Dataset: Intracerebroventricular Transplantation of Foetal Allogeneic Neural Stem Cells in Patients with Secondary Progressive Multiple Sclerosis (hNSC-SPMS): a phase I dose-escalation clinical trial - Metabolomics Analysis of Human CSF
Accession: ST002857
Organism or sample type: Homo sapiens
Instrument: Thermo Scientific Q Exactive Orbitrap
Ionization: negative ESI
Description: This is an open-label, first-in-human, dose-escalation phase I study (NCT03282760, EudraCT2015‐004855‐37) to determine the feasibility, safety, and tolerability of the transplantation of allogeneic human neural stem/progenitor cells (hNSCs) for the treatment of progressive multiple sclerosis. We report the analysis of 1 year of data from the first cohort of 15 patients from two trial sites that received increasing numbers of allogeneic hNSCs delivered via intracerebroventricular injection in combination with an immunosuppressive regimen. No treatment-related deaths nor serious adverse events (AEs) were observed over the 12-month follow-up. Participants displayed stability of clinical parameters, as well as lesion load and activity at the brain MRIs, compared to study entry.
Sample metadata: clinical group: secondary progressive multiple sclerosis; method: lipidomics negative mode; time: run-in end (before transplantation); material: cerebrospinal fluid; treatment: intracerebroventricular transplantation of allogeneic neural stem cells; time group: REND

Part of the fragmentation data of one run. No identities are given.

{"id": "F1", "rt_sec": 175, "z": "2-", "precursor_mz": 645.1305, "msms": [[53.4860,0.582],[65.9921,0.742],[70.0990,0.745],[84.2453,0.693],[94.4780,0.691],[106.4215,0.738],[109.9924,0.770],[150.5333,0.738],[236.6117,0.720],[262.3044,0.803],[263.0508,0.853],[276.4972,0.821],[497.6011,1.000]]}

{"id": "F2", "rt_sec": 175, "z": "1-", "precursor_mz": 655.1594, "msms": [[74.0447,0.170],[89.0411,0.253],[91.0205,1.000],[92.9999,0.192],[102.0320,0.164],[115.9016,0.195],[163.8011,0.168],[165.0396,0.679],[187.8542,0.186]]}

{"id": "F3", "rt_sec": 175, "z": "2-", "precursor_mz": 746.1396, "msms": [[53.0454,0.331],[55.9330,0.409],[58.9632,0.312],[73.1249,0.313],[89.0415,1.000],[92.1592,0.468],[100.2427,0.354]]}

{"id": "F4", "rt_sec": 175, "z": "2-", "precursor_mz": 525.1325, "msms": [[50.2111,0.199],[59.0123,0.788],[61.9869,0.580],[88.7886,0.212],[89.0415,0.896],[91.0382,0.320],[96.6945,0.229],[108.9594,0.243],[241.8975,0.234],[313.3547,0.239],[342.9806,1.000],[344.9809,0.511],[373.0706,0.249],[375.0625,0.820],[416.9967,0.281],[435.0266,0.536]]}

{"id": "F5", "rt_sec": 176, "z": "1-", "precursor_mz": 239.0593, "msms": [[91.0207,0.105],[223.0279,1.000]]}

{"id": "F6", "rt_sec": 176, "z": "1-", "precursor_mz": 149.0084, "msms": [[59.9657,0.006],[74.9893,0.079],[92.9999,0.047],[136.9718,0.006],[149.0085,1.000]]}

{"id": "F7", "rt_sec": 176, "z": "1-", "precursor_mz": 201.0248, "msms": [[59.0124,1.000],[157.0347,0.061],[201.0251,0.103]]}

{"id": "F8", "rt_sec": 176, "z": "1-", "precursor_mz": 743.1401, "msms": [[61.0750,0.073],[89.0414,0.893],[126.0740,0.095],[134.0325,0.077],[219.2030,0.082],[294.2013,0.088],[365.2222,0.090],[490.9985,1.000],[534.4452,0.113],[559.9827,0.103],[563.0392,0.146],[653.0886,0.382]]}

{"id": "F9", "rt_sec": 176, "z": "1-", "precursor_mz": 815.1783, "msms": [[89.0415,1.000],[125.1277,0.279],[260.3163,0.311],[323.2913,0.299],[490.9991,0.894],[611.0095,0.337]]}

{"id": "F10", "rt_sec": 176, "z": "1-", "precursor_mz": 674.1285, "msms": [[61.9869,1.000],[82.0422,0.049],[163.8412,0.047],[449.5189,0.056],[490.9990,0.059],[492.0034,0.139],[492.9986,0.211],[493.9975,0.523]]}

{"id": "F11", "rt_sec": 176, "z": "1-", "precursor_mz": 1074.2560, "msms": [[97.8572,0.159],[141.8494,0.159],[329.3770,0.210],[340.9811,0.261],[414.9996,0.187],[431.0331,0.229],[521.0815,1.000],[522.0821,0.584]]}

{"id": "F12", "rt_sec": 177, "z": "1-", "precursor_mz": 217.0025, "msms": [[59.0124,1.000],[174.9914,0.447],[217.0025,0.178]]}

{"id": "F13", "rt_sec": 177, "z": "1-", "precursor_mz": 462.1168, "msms": [[89.0414,0.936],[90.0403,0.113],[281.0167,0.138],[282.0164,0.220],[282.9959,0.040],[283.9953,0.056],[339.0029,0.050],[340.0032,0.168],[356.0352,0.067],[371.0662,0.214],[372.0670,1.000],[446.0855,0.114]]}

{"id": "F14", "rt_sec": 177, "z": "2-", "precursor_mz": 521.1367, "msms": [[59.0124,0.094],[89.0414,0.582],[282.9949,0.207],[299.0267,0.062],[340.9824,1.000],[342.9626,0.097],[371.0659,0.184],[398.9708,0.120],[415.0014,0.242],[431.0329,0.467],[449.0437,0.066],[505.0504,0.050]]}

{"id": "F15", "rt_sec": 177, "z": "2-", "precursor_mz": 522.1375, "msms": [[59.0122,0.141],[89.0414,0.696],[90.0406,0.056],[149.0085,0.045],[269.9480,0.047],[282.9953,0.159],[283.9949,0.135],[300.0274,0.045],[340.9828,0.605],[341.9831,1.000],[343.9613,0.086],[371.0648,0.069],[372.0670,0.255],[398.9715,0.062],[399.9717,0.195],[415.0033,0.072],[416.0017,0.383],[431.0321,0.170],[432.0327,0.581],[450.0474,0.069],[462.1126,0.047],[506.0513,0.114]]}

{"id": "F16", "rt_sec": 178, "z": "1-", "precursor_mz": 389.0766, "msms": [[59.0123,0.085],[149.0085,0.090],[151.0056,0.045],[165.0399,0.104],[167.0372,0.043],[208.9758,0.329],[266.9641,0.083],[282.9951,0.692],[299.0265,1.000],[301.0053,0.086],[373.0455,0.056]]}

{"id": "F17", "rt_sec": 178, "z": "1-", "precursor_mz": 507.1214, "msms": [[89.0413,0.514],[96.0083,0.051],[168.0002,0.055],[192.1268,0.062],[245.8387,0.064],[261.8048,0.055],[281.0175,0.181],[282.9943,0.096],[339.0043,0.111],[355.0356,0.067],[371.0659,1.000],[445.0871,0.132],[446.7831,0.057],[461.1151,0.095]]}

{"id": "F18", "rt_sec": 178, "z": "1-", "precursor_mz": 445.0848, "msms": [[89.0414,1.000],[282.9955,0.159],[339.0030,0.085],[355.0349,0.427],[357.0153,0.062],[445.0847,0.484]]}

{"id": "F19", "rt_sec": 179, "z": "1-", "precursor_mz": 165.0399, "msms": [[74.9893,0.067],[91.0207,0.041],[92.9999,0.054],[149.0084,1.000],[165.0399,0.152]]}

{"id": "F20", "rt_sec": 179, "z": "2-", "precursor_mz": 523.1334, "msms": [[59.0124,0.075],[89.0413,0.572],[91.0381,0.062],[282.9940,0.053],[284.9932,0.129],[340.9825,0.395],[341.9831,0.284],[342.9810,1.000],[344.9596,0.098],[373.0659,0.095],[399.9726,0.054],[400.9690,0.124],[416.0006,0.059],[416.9996,0.255],[431.0342,0.071],[432.0318,0.055],[433.0317,0.633],[451.0411,0.088],[507.0505,0.095]]}

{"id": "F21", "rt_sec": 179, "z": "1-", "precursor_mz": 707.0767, "msms": [[56.9752,0.069],[169.0326,0.086],[491.0001,1.000],[502.8916,0.102],[643.0145,0.112]]}

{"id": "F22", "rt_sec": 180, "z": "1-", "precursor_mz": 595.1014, "msms": [[85.0127,0.061],[89.0414,1.000],[106.0399,0.069],[163.0607,0.081],[223.0279,0.070],[342.9630,0.141],[366.1791,0.081],[398.9718,0.124],[415.0008,0.618],[445.0835,0.202],[462.9442,0.079],[505.0511,0.701]]}

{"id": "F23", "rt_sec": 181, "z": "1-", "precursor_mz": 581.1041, "msms": [[59.0123,0.055],[89.0413,0.347],[207.8950,0.043],[229.8583,0.054],[282.9967,0.135],[340.9828,0.831],[342.9614,0.083],[358.9951,0.055],[398.9701,0.100],[415.0009,0.197],[431.0323,0.412],[449.0428,0.073],[491.0003,0.293],[521.0823,1.000],[521.1562,0.063],[539.0955,0.048],[539.3665,0.044]]}

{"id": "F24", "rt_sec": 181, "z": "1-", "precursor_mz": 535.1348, "msms": [[89.0414,0.971],[261.7171,0.139],[344.9825,0.142],[355.0353,0.445],[433.4308,0.138],[445.0848,1.000]]}

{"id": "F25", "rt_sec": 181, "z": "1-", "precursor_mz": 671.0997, "msms": [[490.9996,1.000]]}

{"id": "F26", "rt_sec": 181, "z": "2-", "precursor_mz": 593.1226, "msms": [[51.5653,0.060],[68.5836,0.062],[89.0414,1.000],[92.5350,0.085],[119.4732,0.083],[123.9572,0.068],[132.7356,0.091],[148.6352,0.075],[154.4758,0.105],[163.0602,0.087],[220.7004,0.081],[232.3249,0.080],[340.9821,0.271],[370.6303,0.079],[395.8242,0.096],[413.0258,0.105],[415.0007,0.132],[585.5967,0.104],[593.1256,0.410]]}

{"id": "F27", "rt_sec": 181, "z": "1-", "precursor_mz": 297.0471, "msms": [[149.0084,0.729],[264.9844,0.455],[281.0154,0.260],[282.9960,0.075],[297.0472,1.000]]}

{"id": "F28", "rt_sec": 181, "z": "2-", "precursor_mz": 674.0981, "msms": [[61.9869,1.000],[492.0005,0.091],[492.9985,0.107],[493.9981,0.261]]}

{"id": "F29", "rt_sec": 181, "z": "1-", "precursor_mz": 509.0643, "msms": [[57.0184,0.099],[266.8927,0.166],[268.9432,0.590],[287.0791,0.146],[342.9620,0.343],[358.9940,0.450],[449.0429,1.000]]}

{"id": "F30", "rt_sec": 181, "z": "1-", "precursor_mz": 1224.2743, "msms": [[89.0415,0.076],[164.0443,0.045],[340.9824,0.304],[341.9820,0.125],[415.0014,0.118],[431.0323,0.234],[432.0332,0.116],[449.7255,0.043],[505.0547,0.051],[521.0827,1.000],[522.0824,0.619],[550.3967,0.051],[923.4152,0.056]]}
